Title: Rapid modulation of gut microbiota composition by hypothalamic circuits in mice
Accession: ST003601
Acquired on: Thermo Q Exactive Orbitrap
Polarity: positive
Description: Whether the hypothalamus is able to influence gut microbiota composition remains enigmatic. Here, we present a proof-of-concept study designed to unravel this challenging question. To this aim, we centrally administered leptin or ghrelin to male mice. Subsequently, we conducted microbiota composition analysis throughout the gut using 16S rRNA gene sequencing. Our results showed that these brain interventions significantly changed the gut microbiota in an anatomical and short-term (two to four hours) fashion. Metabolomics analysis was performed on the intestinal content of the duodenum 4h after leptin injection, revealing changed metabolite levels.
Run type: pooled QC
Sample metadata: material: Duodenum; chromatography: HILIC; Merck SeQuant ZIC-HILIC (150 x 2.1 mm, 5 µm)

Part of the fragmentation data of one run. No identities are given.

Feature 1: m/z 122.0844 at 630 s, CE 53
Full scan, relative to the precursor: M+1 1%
MEDIUM, 10-30%: 122.0845
TALL, >30%: 75.0757

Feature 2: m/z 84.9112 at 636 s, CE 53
TALL, >30%: 84.9113

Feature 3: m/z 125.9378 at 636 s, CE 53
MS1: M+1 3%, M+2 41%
TALL, >30%: 84.9113

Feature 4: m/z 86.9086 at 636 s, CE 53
TALL, >30%: 86.9087

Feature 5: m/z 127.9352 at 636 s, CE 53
TALL, >30%: 86.9087

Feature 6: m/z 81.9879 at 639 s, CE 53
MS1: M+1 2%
TALL, >30%: 53.9978, 55.0012, 55.0375, 59.9056, 60.0900

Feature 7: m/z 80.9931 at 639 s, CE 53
TALL, >30%: 53.9979, 54.0343

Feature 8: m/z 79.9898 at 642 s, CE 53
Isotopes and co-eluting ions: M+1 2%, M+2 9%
TALL, >30%: 51.9836, 53.2028, 64.1919, 69.8680, 72.4518, 72.4562

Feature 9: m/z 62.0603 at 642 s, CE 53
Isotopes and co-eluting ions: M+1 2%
TALL, >30%: 62.0603

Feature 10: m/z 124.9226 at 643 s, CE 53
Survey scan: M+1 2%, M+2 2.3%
MEDIUM, 10-30%: 105.0302
TALL, >30%: 91.9992, 92.0045, 107.0605

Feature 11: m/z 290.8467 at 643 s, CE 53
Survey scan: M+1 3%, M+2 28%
MEDIUM, 10-30%: 206.8860
TALL, >30%: 122.9246

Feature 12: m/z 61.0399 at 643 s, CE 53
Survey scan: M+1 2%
MEDIUM, 10-30%: 61.0288, 61.0844
TALL, >30%: 61.0399
